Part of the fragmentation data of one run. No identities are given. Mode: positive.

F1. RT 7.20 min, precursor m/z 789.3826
    {184.885, 3.67}
    {226.952, 3.67}
    {297.178, 3.46}
    {341.203, 3.94}
    {345.238, 100.00}
    {346.240, 46.85}
    {347.239, 5.70}
    {348.252, 3.39}
    {355.176, 3.53}
    {467.275, 29.74}
    {468.282, 12.49}
    {717.521, 3.94}
    {785.653, 3.60}
    {787.417, 3.80}

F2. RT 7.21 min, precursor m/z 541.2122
    {201.165, 30.62}
    {207.032, 30.04}
    {273.218, 64.71}
    {389.220, 41.60}
    {393.219, 39.29}
    {467.277, 63.56}
    {468.283, 41.60}
    {497.322, 98.22}
    {498.321, 35.82}
    {504.275, 32.93}
    {508.299, 41.60}
    {508.753, 37.56}
    {539.297, 100.00}
    {539.329, 65.29}

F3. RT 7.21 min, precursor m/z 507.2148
    {147.084, 6.02}
    {151.076, 8.34}
    {198.089, 9.28}
    {297.142, 7.31}
    {362.183, 6.19}
    {363.190, 15.73}
    {449.299, 6.54}
    {464.274, 5.16}
    {467.275, 100.00}
    {468.277, 32.59}
    {469.281, 5.68}
    {472.313, 6.45}
    {485.281, 6.36}
    {505.305, 6.88}

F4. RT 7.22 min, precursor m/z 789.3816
    {131.050, 9.23}
    {161.022, 10.13}
    {175.127, 8.53}
    {257.145, 9.23}
    {259.198, 13.15}
    {261.184, 9.06}
    {331.235, 8.17}
    {345.238, 100.00}
    {346.242, 32.32}
    {347.215, 8.17}
    {382.198, 8.70}
    {467.274, 28.25}
    {753.443, 8.17}
    {786.480, 9.06}

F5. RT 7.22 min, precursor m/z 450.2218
    {133.069, 79.70}
    {145.102, 95.62}
    {171.118, 76.81}
    {195.143, 91.30}
    {239.153, 76.81}
    {274.226, 75.33}
    {311.142, 85.50}
    {313.191, 100.00}
    {392.217, 76.81}
    {407.182, 75.33}
    {413.247, 84.03}
    {422.284, 81.13}
    {431.232, 81.13}
    {433.235, 73.91}

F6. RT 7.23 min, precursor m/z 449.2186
    {121.073, 37.31}
    {203.041, 34.33}
    {255.209, 36.82}
    {273.219, 34.33}
    {274.222, 40.30}
    {377.243, 33.33}
    {389.213, 38.81}
    {400.255, 85.59}
    {413.221, 49.25}
    {415.217, 33.84}
    {431.236, 100.00}
    {433.269, 40.79}
    {446.298, 40.30}
    {447.301, 71.13}

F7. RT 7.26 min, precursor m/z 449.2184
    {135.004, 59.79}
    {151.149, 58.86}
    {165.125, 53.28}
    {273.217, 75.72}
    {274.223, 73.80}
    {299.164, 55.14}
    {329.230, 52.34}
    {371.214, 56.07}
    {386.200, 57.93}
    {387.323, 60.76}
    {414.207, 58.86}
    {415.232, 57.93}
    {431.232, 77.59}
    {447.241, 100.00}

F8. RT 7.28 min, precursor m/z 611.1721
    {175.079, 33.15}
    {246.074, 37.07}
    {349.167, 32.03}
    {374.157, 37.63}
    {381.191, 34.84}
    {465.228, 52.79}
    {503.243, 100.00}
    {504.244, 51.71}
    {565.225, 48.87}
    {567.307, 29.77}
    {568.297, 57.88}
    {570.325, 29.77}
    {592.367, 29.21}
    {609.366, 35.97}

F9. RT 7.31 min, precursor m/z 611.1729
    {369.230, 29.32}
    {491.199, 30.76}
    {493.261, 37.99}
    {494.253, 30.76}
    {503.242, 100.00}
    {504.245, 29.32}
    {521.253, 45.67}
    {522.269, 30.28}
    {565.244, 32.69}
    {567.286, 37.99}
    {569.303, 36.54}
    {571.309, 27.39}
    {588.262, 31.73}
    {609.402, 27.39}

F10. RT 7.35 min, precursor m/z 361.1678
    {123.040, 12.90}
    {173.093, 21.02}
    {223.129, 22.17}
    {226.952, 12.32}
    {233.150, 20.87}
    {235.129, 100.00}
    {236.130, 12.18}
    {274.190, 85.06}
    {275.194, 23.62}
    {306.179, 20.73}
    {315.192, 41.75}
    {316.195, 11.74}
    {343.220, 22.90}
    {344.230, 11.88}

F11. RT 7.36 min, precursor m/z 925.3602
    {255.214, 23.34}
    {273.220, 71.19}
    {575.262, 46.22}
    {576.271, 27.47}
    {587.259, 40.50}
    {588.262, 20.59}
    {849.489, 91.31}
    {850.494, 47.14}
    {877.483, 100.00}
    {878.483, 34.55}
    {879.494, 37.06}
    {922.010, 38.67}
    {923.017, 22.19}
    {923.530, 77.34}

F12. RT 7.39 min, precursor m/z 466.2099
    {135.113, 46.66}
    {151.078, 66.67}
    {161.128, 46.66}
    {173.126, 46.66}
    {192.067, 71.45}
    {195.074, 48.60}
    {211.109, 51.44}
    {245.092, 60.02}
    {314.975, 45.71}
    {316.142, 44.76}
    {321.211, 52.39}
    {391.264, 61.92}
    {463.278, 100.00}
    {464.301, 64.77}

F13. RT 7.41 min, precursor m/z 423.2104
    {105.068, 29.73}
    {121.062, 40.56}
    {133.101, 26.33}
    {145.105, 17.03}
    {149.059, 100.00}
    {151.075, 89.47}
    {152.076, 32.20}
    {159.116, 28.19}
    {161.063, 17.03}
    {171.082, 17.34}
    {191.104, 26.01}
    {288.925, 21.68}
    {340.206, 20.43}
    {349.182, 17.34}

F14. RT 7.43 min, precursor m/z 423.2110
    {95.086, 19.48}
    {149.057, 67.79}
    {151.074, 100.00}
    {177.086, 25.99}
    {199.144, 14.02}
    {203.110, 20.52}
    {207.109, 14.55}
    {213.062, 15.07}
    {215.103, 16.63}
    {283.167, 16.11}
    {293.162, 17.92}
    {323.184, 15.33}
    {363.701, 13.77}
    {405.277, 21.83}

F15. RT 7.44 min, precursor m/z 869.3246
    {201.160, 23.75}
    {257.223, 36.39}
    {273.219, 32.58}
    {275.235, 32.58}
    {319.215, 35.24}
    {337.212, 29.12}
    {412.261, 22.98}
    {495.160, 33.33}
    {577.239, 100.00}
    {578.244, 34.85}
    {592.329, 38.30}
    {833.446, 27.20}
    {865.493, 24.13}
    {867.478, 60.55}

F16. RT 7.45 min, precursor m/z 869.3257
    {136.119, 20.05}
    {223.017, 21.20}
    {273.221, 76.74}
    {274.225, 21.89}
    {385.231, 27.19}
    {433.270, 36.64}
    {559.219, 28.34}
    {560.249, 20.51}
    {577.240, 100.00}
    {851.493, 24.20}
    {852.474, 29.95}
    {865.530, 30.42}
    {866.533, 25.58}
    {867.475, 26.28}

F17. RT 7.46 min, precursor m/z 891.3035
    {121.103, 39.75}
    {135.007, 41.74}
    {267.063, 38.43}
    {273.223, 100.00}
    {363.166, 37.11}
    {481.284, 54.34}
    {533.314, 56.98}
    {549.252, 40.42}
    {612.399, 36.44}
    {875.463, 68.22}
    {887.475, 41.07}
    {888.448, 40.42}
    {888.503, 76.86}
    {889.501, 60.30}

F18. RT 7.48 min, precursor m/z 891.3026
    {117.067, 62.15}
    {273.219, 69.90}
    {277.030, 78.68}
    {343.220, 66.04}
    {457.278, 56.30}
    {533.251, 58.25}
    {599.224, 55.35}
    {618.222, 54.39}
    {869.502, 59.24}
    {870.505, 63.10}
    {876.457, 80.59}
    {887.499, 58.25}
    {888.517, 70.89}
    {889.510, 100.00}

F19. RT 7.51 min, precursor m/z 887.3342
    {255.217, 43.68}
    {257.221, 42.11}
    {273.219, 65.77}
    {275.234, 36.84}
    {344.221, 44.21}
    {355.225, 40.53}
    {509.299, 39.48}
    {577.235, 66.85}
    {578.243, 70.02}
    {595.263, 36.30}
    {869.480, 100.00}
    {870.490, 39.48}
    {884.519, 47.36}
    {885.476, 44.73}

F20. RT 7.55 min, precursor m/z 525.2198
    {131.091, 14.59}
    {222.140, 12.73}
    {273.226, 13.66}
    {363.197, 13.89}
    {454.758, 14.36}
    {480.277, 14.82}
    {481.289, 100.00}
    {482.293, 64.81}
    {483.297, 19.45}
    {492.724, 12.96}
    {497.288, 14.13}
    {522.588, 20.83}
    {523.290, 41.45}
    {523.603, 21.76}

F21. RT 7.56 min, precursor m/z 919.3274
    {257.223, 50.00}
    {343.226, 72.42}
    {430.902, 47.79}
    {465.292, 71.69}
    {493.431, 50.78}
    {589.286, 44.80}
    {624.447, 45.54}
    {789.972, 55.97}
    {849.481, 45.54}
    {905.477, 50.00}
    {915.521, 73.16}
    {916.536, 100.00}
    {917.514, 72.42}
    {917.604, 52.25}

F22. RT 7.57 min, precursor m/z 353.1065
    {149.094, 47.66}
    {189.013, 42.07}
    {190.021, 59.80}
    {191.117, 40.20}
    {238.968, 36.46}
    {271.096, 100.00}
    {271.126, 47.66}
    {272.102, 38.33}
    {283.013, 36.46}
    {297.003, 36.46}
    {328.176, 53.27}
    {333.740, 43.94}
    {350.712, 47.66}
    {351.290, 46.73}

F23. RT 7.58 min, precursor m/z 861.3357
    {109.099, 20.46}
    {173.133, 22.40}
    {257.220, 20.07}
    {273.218, 49.05}
    {314.054, 28.95}
    {401.250, 21.61}
    {569.253, 33.59}
    {570.261, 38.61}
    {587.264, 100.00}
    {588.263, 46.70}
    {589.260, 22.40}
    {843.480, 40.93}
    {844.507, 21.61}
    {859.506, 38.61}

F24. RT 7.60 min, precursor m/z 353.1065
    {121.098, 31.01}
    {137.097, 23.00}
    {151.078, 27.00}
    {171.012, 22.50}
    {189.017, 69.01}
    {193.088, 24.49}
    {248.172, 21.50}
    {269.151, 28.50}
    {271.093, 100.00}
    {303.152, 24.49}
    {318.154, 23.00}
    {331.297, 21.50}
    {336.297, 23.00}
    {337.264, 25.51}

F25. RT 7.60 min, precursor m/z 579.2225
    {150.011, 47.32}
    {153.068, 45.55}
    {187.007, 43.78}
    {201.159, 42.87}
    {268.133, 55.35}
    {288.924, 50.00}
    {305.095, 100.00}
    {373.925, 43.78}
    {466.101, 48.23}
    {517.269, 44.65}
    {533.340, 55.35}
    {537.322, 61.61}
    {547.260, 48.23}
    {565.906, 47.32}

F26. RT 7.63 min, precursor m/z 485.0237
    {119.084, 83.59}
    {211.059, 83.59}
    {225.045, 88.49}
    {228.041, 100.00}
    {243.133, 91.78}
    {253.147, 81.95}
    {313.061, 83.59}
    {423.352, 96.71}
    {447.285, 85.20}
    {456.772, 86.84}
    {464.780, 88.49}
    {482.267, 95.07}
    {483.247, 86.84}
    {483.333, 88.49}

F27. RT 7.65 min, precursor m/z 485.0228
    {108.056, 42.62}
    {125.097, 43.48}
    {188.160, 53.92}
    {267.021, 43.48}
    {273.226, 43.48}
    {275.235, 75.70}
    {302.069, 49.59}
    {436.255, 45.21}
    {439.261, 47.85}
    {446.257, 53.05}
    {447.286, 100.00}
    {483.230, 60.89}
    {483.272, 51.32}
    {483.341, 44.35}

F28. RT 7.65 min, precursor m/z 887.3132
    {273.219, 69.81}
    {329.250, 58.51}
    {453.301, 59.45}
    {463.285, 55.65}
    {465.235, 53.77}
    {493.289, 55.65}
    {613.241, 100.00}
    {615.247, 54.71}
    {724.854, 50.94}
    {861.498, 52.84}
    {867.475, 60.39}
    {868.534, 54.71}
    {883.492, 80.22}
    {885.529, 75.48}

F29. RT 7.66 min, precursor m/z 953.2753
    {163.081, 35.30}
    {244.180, 32.95}
    {291.192, 31.78}
    {449.225, 35.90}
    {513.226, 95.30}
    {523.325, 42.95}
    {810.570, 33.52}
    {877.466, 38.83}
    {911.472, 34.73}
    {934.518, 35.30}
    {935.484, 41.17}
    {949.509, 36.48}
    {950.521, 100.00}
    {951.506, 37.08}

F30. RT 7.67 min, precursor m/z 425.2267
    {107.045, 12.17}
    {109.098, 12.46}
    {151.074, 100.00}
    {152.078, 14.51}
    {159.115, 12.32}
    {173.131, 14.07}
    {175.079, 16.56}
    {189.090, 44.43}
    {190.092, 20.24}
    {203.106, 27.71}
    {215.105, 18.62}
    {257.220, 13.20}
    {273.219, 29.03}
    {407.294, 53.66}

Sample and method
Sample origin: Cyanobacteria
MS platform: maXis
Preparation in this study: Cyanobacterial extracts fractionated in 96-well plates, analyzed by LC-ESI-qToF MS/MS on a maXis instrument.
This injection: method: LC-ESI-qToF MS/MS, maXis
Project: Cyanobacteria
MassIVE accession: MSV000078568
